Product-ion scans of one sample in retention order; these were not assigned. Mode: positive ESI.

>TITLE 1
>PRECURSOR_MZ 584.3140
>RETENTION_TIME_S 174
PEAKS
77.0391 / 1
100.1140 / 1
107.0514 / 4
119.0823 / 2
131.0876 / 1
133.0628 / 2
145.0624 / 1
159.0789 / 23
171.1155 / 1
175.0158 / 8
231.0734 / 4
253.1184 / 3
319.1851 / 1
351.1983 / 2
373.1042 / 3
483.1973 / 14
483.2211 / 2
524.0996 / 1
524.2645 / 2
539.2542 / 81
543.0754 / 1
584.3114 / 100

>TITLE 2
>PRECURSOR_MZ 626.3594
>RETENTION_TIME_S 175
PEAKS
88.0758 / 4
88.1138 / 13
159.0806 / 1
287.1384 / 1
433.3706 / 2
483.1974 / 4
539.2516 / 10
567.2624 / 1
626.3585 / 100

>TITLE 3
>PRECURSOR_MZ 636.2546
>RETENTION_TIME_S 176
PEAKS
59.0681 / 1
83.0862 / 1
100.1130 / 32
184.0776 / 1
197.0786 / 3
211.0264 / 1
229.0353 / 4
274.9886 / 1
355.2226 / 2
356.2150 / 5
462.9968 / 5
481.1612 / 20
522.9597 / 2
537.2256 / 15
554.2543 / 13
554.2853 / 7
574.2000 / 1
576.3378 / 2
595.1403 / 1
636.2592 / 100

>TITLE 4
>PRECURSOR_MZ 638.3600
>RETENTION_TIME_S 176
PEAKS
83.0895 / 1
100.1125 / 14
101.1159 / 2
107.0486 / 1
159.0743 / 1
159.0852 / 1
231.0772 / 1
393.0884 / 1
455.1443 / 1
470.1334 / 1
483.1551 / 1
483.1837 / 3
526.1854 / 3
539.2397 / 2
539.2607 / 7
553.2579 / 2
581.2436 / 2
582.2491 / 14
594.2554 / 2
621.2929 / 1
636.2192 / 1
638.3642 / 100

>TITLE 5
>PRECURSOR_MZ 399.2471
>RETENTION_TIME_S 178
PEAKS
55.0550 / 2
55.0625 / 1
57.0713 / 2
59.0630 / 1
101.0958 / 3
119.0891 / 4
120.0908 / 1
124.9982 / 2
143.0067 / 1
173.0965 / 2
180.9769 / 5
199.0775 / 21
256.9650 / 23
277.0365 / 2
299.1631 / 43
338.9680 / 63
381.3203 / 10
382.2145 / 5
382.2634 / 5
399.2524 / 100

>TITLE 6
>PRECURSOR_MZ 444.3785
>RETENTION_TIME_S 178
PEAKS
59.0621 / 37
89.0602 / 1
100.1123 / 4
205.1615 / 1
371.1758 / 8
399.2564 / 22
427.2354 / 11
427.2544 / 2
444.3801 / 100

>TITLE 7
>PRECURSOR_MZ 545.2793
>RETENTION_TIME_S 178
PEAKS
144.9440 / 3
165.0301 / 6
183.0425 / 17
215.0802 / 1
229.0022 / 42
361.0889 / 2
379.1042 / 11
435.1712 / 100
485.0903 / 2
545.2798 / 39

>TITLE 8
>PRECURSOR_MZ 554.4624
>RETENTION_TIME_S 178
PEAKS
73.0495 / 2
100.1130 / 2
207.0316 / 13
223.0642 / 24
250.9653 / 2
265.0215 / 2
266.9980 / 24
281.0512 / 25
297.0808 / 7
341.0201 / 3
355.0693 / 70
371.1016 / 100
419.1843 / 3
420.1878 / 6
429.0862 / 2
445.1177 / 2
503.1040 / 2
519.1501 / 3
537.1481 / 9
537.4195 / 2
537.4462 / 3
554.4604 / 19

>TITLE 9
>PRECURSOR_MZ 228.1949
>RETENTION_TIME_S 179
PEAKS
55.0623 / 6
77.0433 / 9
95.0885 / 7
127.0870 / 33
150.0588 / 6
151.1474 / 9
175.1482 / 13
193.1540 / 10
211.1698 / 13
228.1933 / 100

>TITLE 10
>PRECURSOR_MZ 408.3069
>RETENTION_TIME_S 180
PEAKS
81.0205 / 10
149.0220 / 28
149.0361 / 10
167.0318 / 7
178.1115 / 4
195.1264 / 4
206.1480 / 20
221.1658 / 12
221.1778 / 16
250.1762 / 79
266.1678 / 27
362.3057 / 21
391.2676 / 11
391.3430 / 11
406.2966 / 5
408.3096 / 100

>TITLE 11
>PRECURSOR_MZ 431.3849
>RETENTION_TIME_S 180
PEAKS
59.0682 / 4
79.0527 / 1
101.1116 / 5
228.1911 / 4
228.2047 / 6
244.1886 / 3
413.3569 / 10
431.3812 / 100

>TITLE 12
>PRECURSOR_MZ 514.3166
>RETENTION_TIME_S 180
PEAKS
100.1129 / 29
119.0840 / 15
135.0566 / 2
281.1449 / 2
415.2210 / 35
479.0999 / 22
514.3181 / 100

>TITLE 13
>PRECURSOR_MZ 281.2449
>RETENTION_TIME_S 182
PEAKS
85.0433 / 22
95.0895 / 43
98.9766 / 100
99.9781 / 16
100.9732 / 81
127.0857 / 49
145.0963 / 18
150.0262 / 30
151.0315 / 40
153.0991 / 18
155.0542 / 18
159.0288 / 61
160.9951 / 31
161.0394 / 19
169.0951 / 19
196.1039 / 20
211.1246 / 28
221.1682 / 22
239.1412 / 85
239.1603 / 40
263.2357 / 24
265.0255 / 24

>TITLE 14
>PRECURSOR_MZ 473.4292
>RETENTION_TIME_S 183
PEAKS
59.0639 / 100
88.0772 / 21
88.1127 / 59
174.1008 / 10
306.1898 / 33
374.2347 / 15
390.1605 / 15
413.2240 / 39
413.2728 / 31

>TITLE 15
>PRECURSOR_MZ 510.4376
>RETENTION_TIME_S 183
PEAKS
84.0906 / 3
100.1105 / 20
104.1054 / 12
153.0633 / 5
177.1101 / 5
184.0700 / 33
299.3004 / 6
331.1322 / 7
358.2668 / 7
367.2845 / 17
390.2525 / 4
406.2779 / 7
409.2356 / 6
411.3784 / 4
427.2067 / 8
433.2579 / 4
450.2791 / 4
450.3435 / 6
492.3436 / 12
493.3036 / 14
493.4107 / 57
510.4419 / 100

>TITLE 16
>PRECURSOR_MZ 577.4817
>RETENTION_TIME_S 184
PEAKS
119.0857 / 22
120.0905 / 7
133.0686 / 4
263.1253 / 7
264.1305 / 4
391.3539 / 4
397.2000 / 5
398.2086 / 5
405.3688 / 7
435.3454 / 5
449.3761 / 8
457.1717 / 6
465.3616 / 6
478.1968 / 9
517.3224 / 4
517.3582 / 9
523.4456 / 8
532.2789 / 86
541.4577 / 12
559.4367 / 4
559.4763 / 41
577.4793 / 100

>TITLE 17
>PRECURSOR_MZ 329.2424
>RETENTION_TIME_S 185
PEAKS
80.9778 / 1
98.9844 / 19
100.1186 / 1
174.9943 / 6
176.9891 / 3
250.9968 / 1
251.0124 / 1
253.0002 / 5
329.2448 / 100

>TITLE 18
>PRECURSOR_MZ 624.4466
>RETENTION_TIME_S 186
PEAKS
141.0190 / 2
165.0898 / 44
429.3798 / 2
431.3893 / 100
607.2566 / 1
607.4240 / 10
624.4413 / 58

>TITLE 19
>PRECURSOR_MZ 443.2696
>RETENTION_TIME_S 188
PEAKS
98.9784 / 1
309.2112 / 46
323.2262 / 100
341.2388 / 2
383.2466 / 21
383.2759 / 5

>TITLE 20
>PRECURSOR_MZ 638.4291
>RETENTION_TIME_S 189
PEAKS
59.0627 / 17
100.1112 / 2
251.0410 / 3
337.1953 / 2
363.1648 / 1
393.0918 / 2
419.2413 / 3
537.2958 / 3
582.2415 / 10
582.2847 / 2
593.3568 / 7
620.3021 / 6
621.2909 / 6
621.3156 / 16
638.4254 / 100

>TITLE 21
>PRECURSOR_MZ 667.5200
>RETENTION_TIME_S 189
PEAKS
309.2103 / 27
323.2249 / 18
383.2455 / 6
607.4954 / 13
649.5041 / 1
665.3973 / 1
667.5167 / 100

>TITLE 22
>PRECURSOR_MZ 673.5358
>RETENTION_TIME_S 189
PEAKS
315.2299 / 1
328.2031 / 1
329.2425 / 100
367.2800 / 12
389.2616 / 4
613.4086 / 2
613.5031 / 3
673.5353 / 45

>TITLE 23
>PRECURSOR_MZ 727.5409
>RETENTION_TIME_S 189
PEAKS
309.2088 / 16
323.2254 / 6
383.2512 / 7
443.2677 / 22
607.4957 / 8
667.5183 / 100
727.5412 / 7

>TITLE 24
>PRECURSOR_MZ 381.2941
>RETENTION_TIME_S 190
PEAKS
59.0661 / 4
323.2216 / 3
323.2450 / 7
339.2044 / 12
381.2929 / 100

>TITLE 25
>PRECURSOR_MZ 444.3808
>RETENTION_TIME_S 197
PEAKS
59.0627 / 32
100.1122 / 3
175.9191 / 1
199.0705 / 1
217.9644 / 1
310.2145 / 5
315.1801 / 1
323.2275 / 2
324.2301 / 9
384.2532 / 3
399.2546 / 4
409.3648 / 1
427.3116 / 2
427.3723 / 1
444.3792 / 100

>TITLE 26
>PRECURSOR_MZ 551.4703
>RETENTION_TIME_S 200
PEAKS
100.1143 / 6
102.1226 / 11
120.0883 / 12
393.2953 / 6
431.2462 / 100
439.1457 / 23
491.2361 / 37
493.2747 / 12
533.4387 / 19
533.4543 / 13
533.4686 / 39

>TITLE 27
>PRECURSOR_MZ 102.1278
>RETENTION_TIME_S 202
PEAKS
57.0736 / 1
58.0674 / 8
59.0684 / 1
60.0471 / 68
60.0844 / 15
72.0838 / 1
74.0986 / 6
102.1298 / 100

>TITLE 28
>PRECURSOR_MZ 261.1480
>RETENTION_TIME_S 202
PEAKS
96.9626 / 6
98.9767 / 100
99.9770 / 53
140.0009 / 32
158.9912 / 12
159.0351 / 81
160.0060 / 31
160.0358 / 75
200.0606 / 9

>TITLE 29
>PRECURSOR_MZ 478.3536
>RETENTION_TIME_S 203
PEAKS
88.0763 / 32
88.1130 / 100
478.3585 / 39

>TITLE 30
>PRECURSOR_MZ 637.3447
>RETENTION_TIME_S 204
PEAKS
100.1158 / 6
337.0162 / 7
353.1880 / 4
393.0986 / 5
469.0896 / 1
525.1789 / 3
526.0209 / 4
581.2379 / 16
581.2737 / 21
581.2917 / 14
637.3355 / 100

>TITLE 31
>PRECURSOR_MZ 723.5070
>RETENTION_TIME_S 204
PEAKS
59.0642 / 1
100.1127 / 11
539.2612 / 3
608.4948 / 4
638.4243 / 3
661.4158 / 3
723.5059 / 100

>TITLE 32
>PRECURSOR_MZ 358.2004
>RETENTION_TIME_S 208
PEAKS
152.0605 / 7
165.0650 / 3
214.9522 / 7
228.1012 / 3
256.9615 / 14
341.0962 / 100
358.2030 / 10

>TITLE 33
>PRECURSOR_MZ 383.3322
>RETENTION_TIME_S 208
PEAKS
83.0849 / 1
100.1088 / 1
107.0495 / 2
109.1044 / 3
112.9212 / 3
130.9329 / 2
173.1328 / 1
227.1823 / 3
238.1897 / 1
281.1382 / 3
284.1636 / 1
322.9576 / 1
322.9682 / 3
322.9893 / 5
323.2248 / 22
339.0002 / 3
383.3301 / 100

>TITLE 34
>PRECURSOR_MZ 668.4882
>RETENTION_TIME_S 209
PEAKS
55.0589 / 2
100.1122 / 10
119.0878 / 7
569.3226 / 17
569.3412 / 3
569.3720 / 11
569.3921 / 14
569.4144 / 2
581.3918 / 2
608.3494 / 2
608.4172 / 2
633.5247 / 1
651.3189 / 3
651.3469 / 1
651.3775 / 2
668.4863 / 100

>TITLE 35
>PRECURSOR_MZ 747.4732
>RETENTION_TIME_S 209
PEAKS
177.0839 / 4
184.0708 / 15
219.1713 / 5
382.1326 / 9
400.1540 / 32
438.1955 / 13
506.1925 / 65
506.2195 / 11
562.2524 / 19
618.3137 / 100
643.3712 / 4
674.3685 / 21
674.3944 / 32
685.4307 / 8
687.3424 / 17
687.4091 / 21
729.3630 / 13
730.4479 / 14

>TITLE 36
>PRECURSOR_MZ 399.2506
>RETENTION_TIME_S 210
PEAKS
55.0570 / 3
57.0702 / 3
59.0658 / 2
100.1093 / 1
101.0967 / 2
199.0697 / 8
256.9629 / 24
299.1500 / 10
299.1629 / 17
338.9693 / 51
399.2541 / 100

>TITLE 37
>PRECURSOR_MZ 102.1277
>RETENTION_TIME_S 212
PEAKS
57.0721 / 2
58.0674 / 8
60.0476 / 74
60.0836 / 14
72.0831 / 2
74.0981 / 5
84.0893 / 2
102.1297 / 100

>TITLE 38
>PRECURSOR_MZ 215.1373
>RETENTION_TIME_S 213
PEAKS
69.9628 / 4
70.0741 / 5
71.9423 / 9
113.9511 / 100
131.0793 / 2
154.9378 / 8
154.9782 / 45
173.1278 / 9
174.0062 / 11

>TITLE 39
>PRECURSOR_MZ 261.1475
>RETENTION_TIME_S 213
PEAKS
98.9757 / 100
99.9794 / 42
140.0014 / 29
141.0069 / 8
142.0302 / 4
158.9999 / 4
159.0266 / 4
160.0017 / 39
160.0374 / 13
200.0507 / 5
200.9760 / 5
201.0541 / 15

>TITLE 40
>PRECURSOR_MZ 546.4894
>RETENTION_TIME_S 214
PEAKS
55.0617 / 2
83.0836 / 4
100.1130 / 58
101.1096 / 5
166.0902 / 2
217.1179 / 5
428.3682 / 12
429.3677 / 22
446.3773 / 10
447.3753 / 10
487.2845 / 7
529.4374 / 14
546.4917 / 100

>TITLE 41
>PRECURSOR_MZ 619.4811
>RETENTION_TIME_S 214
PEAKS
88.1202 / 3
184.0692 / 29
184.0898 / 3
532.2648 / 8
619.4746 / 100

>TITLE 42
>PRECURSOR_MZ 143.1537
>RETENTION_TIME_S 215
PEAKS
59.0632 / 15
84.0818 / 3
84.0916 / 1
101.1086 / 12
102.0924 / 2
143.1554 / 100

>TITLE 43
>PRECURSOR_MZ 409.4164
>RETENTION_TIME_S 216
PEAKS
57.0726 / 4
71.0873 / 7
100.1136 / 4
113.1366 / 6
114.1377 / 3
121.0305 / 2
149.0225 / 100
150.0269 / 52
167.0326 / 13
168.0362 / 7
224.1072 / 2
262.1565 / 2
266.1113 / 2
279.1588 / 5
280.1641 / 15
310.2116 / 3
349.1451 / 2
349.2307 / 7
365.0685 / 3
392.2138 / 2
392.2878 / 64
392.3508 / 2

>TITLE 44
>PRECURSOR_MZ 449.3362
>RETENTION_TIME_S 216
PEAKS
59.0631 / 70
83.0933 / 2
127.0892 / 1
199.0800 / 1
300.9767 / 1
350.1875 / 6
449.3382 / 100

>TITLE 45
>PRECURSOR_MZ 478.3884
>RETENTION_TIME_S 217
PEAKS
88.0774 / 38
88.1135 / 100
149.0215 / 1
159.1088 / 1
215.1397 / 1
245.1892 / 1
297.1167 / 2
391.2766 / 7
418.1557 / 5
460.1744 / 3
460.2138 / 3
460.3182 / 4
478.3860 / 92

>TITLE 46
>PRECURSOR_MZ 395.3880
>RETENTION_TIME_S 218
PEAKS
55.0581 / 59
59.0625 / 41
69.0717 / 17
71.0901 / 22
83.1071 / 48
84.0859 / 37
88.1121 / 25
100.1146 / 53
109.1004 / 14
123.1217 / 30
127.0880 / 15
270.1680 / 87
274.9892 / 88
312.1543 / 47
353.2403 / 100
378.3397 / 26

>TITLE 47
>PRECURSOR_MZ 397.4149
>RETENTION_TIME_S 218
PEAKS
55.0618 / 2
83.0866 / 5
100.1137 / 100
155.0338 / 3
158.1182 / 5
173.0414 / 18
256.9695 / 2
285.1717 / 4
298.3099 / 16
337.2405 / 84
379.2902 / 8
397.4205 / 64

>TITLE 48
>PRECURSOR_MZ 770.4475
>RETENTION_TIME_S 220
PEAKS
100.1114 / 3
431.2195 / 5
549.2674 / 8
616.1684 / 14
770.4391 / 100

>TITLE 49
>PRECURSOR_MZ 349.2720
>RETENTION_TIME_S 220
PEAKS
88.1114 / 52
98.9825 / 55
158.0143 / 46
253.9995 / 29
265.1688 / 30
296.9094 / 32
314.9303 / 65
331.9579 / 100

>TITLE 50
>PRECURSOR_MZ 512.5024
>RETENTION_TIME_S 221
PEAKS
57.0765 / 2
89.0658 / 6
100.1127 / 39
101.1186 / 9
133.0652 / 25
177.0903 / 100
177.1145 / 4
327.1869 / 14
327.1992 / 99
379.3553 / 36
421.3696 / 60
449.3672 / 20
459.3493 / 40
495.3889 / 55
512.4995 / 28

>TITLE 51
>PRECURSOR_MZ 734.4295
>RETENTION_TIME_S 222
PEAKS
100.1124 / 5
219.1732 / 3
467.1549 / 1
523.2034 / 3
579.2642 / 4
616.1756 / 13
616.2065 / 1
635.3311 / 23
674.1952 / 1
674.2393 / 1
734.4243 / 100

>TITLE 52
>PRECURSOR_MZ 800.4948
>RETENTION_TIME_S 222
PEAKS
59.0613 / 3
59.0729 / 2
100.1142 / 9
100.1332 / 2
783.3939 / 3
800.4916 / 100

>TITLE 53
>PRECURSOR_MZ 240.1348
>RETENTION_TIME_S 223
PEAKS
85.0387 / 12
105.0357 / 9
127.0898 / 5
240.1376 / 100

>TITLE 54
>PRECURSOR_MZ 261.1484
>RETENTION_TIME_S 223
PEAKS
98.9779 / 100
99.9853 / 4
140.0003 / 39
158.9986 / 19
159.0284 / 14
160.0000 / 5
160.0401 / 23
243.1302 / 11

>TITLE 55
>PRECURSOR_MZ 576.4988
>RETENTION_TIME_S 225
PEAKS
81.0724 / 2
100.1143 / 3
109.0992 / 2
119.0844 / 4
133.0851 / 3
147.1207 / 3
173.1309 / 3
177.1589 / 2
209.1589 / 2
219.2163 / 2
243.2166 / 3
261.2397 / 4
279.2306 / 31
447.3395 / 3
523.4562 / 7
531.2736 / 10
541.4561 / 10
558.4594 / 2
559.3054 / 3
559.3793 / 3
559.4716 / 100
576.4947 / 72

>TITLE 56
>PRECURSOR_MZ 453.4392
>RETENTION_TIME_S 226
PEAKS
59.0617 / 18
83.0901 / 9
88.1092 / 3
88.1191 / 13
100.1166 / 17
101.1098 / 7
143.1150 / 8
149.0262 / 13
239.1449 / 5
240.1500 / 5
324.1859 / 25
352.1912 / 13
418.3772 / 21
436.3748 / 29
453.4453 / 100

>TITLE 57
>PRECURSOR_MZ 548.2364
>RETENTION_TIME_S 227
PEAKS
73.0482 / 1
100.1126 / 4
117.0376 / 6
119.0843 / 1
131.0497 / 3
133.0178 / 6
159.0848 / 14
175.0604 / 11
175.0708 / 6
175.0830 / 2
191.0522 / 4
217.1245 / 100
217.1460 / 8
233.1027 / 3
266.9904 / 2
267.0005 / 7
291.1464 / 34
355.0686 / 27
381.8956 / 1
531.1939 / 7
531.2169 / 24
531.2623 / 3

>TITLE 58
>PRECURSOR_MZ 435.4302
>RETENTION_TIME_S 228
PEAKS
55.0565 / 4
83.0850 / 8
84.0810 / 2
100.1133 / 100
166.0645 / 4
184.0770 / 6
198.1316 / 4
229.0028 / 7
352.1996 / 37
352.2286 / 13
375.1959 / 25
375.2707 / 18
377.2203 / 3
379.0935 / 11
382.3211 / 6
417.3695 / 3
417.3918 / 9
418.1568 / 18
418.1744 / 3
435.4249 / 89

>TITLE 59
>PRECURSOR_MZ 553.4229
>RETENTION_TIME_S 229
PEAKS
59.0583 / 6
59.0665 / 7
263.2301 / 9
277.1125 / 7
281.0501 / 2
377.1847 / 3
493.2735 / 9
493.3582 / 9
518.4738 / 9
553.4202 / 100

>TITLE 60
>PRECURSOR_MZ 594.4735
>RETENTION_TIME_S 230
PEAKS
100.1118 / 12
119.0842 / 1
155.1101 / 2
203.1254 / 4
279.2317 / 26
322.2858 / 4
477.4006 / 9
541.4573 / 2
559.4782 / 23
577.2739 / 5
577.4028 / 2
577.4850 / 16
594.4743 / 100

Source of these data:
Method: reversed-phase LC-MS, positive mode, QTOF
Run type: pooled QC
Dataset: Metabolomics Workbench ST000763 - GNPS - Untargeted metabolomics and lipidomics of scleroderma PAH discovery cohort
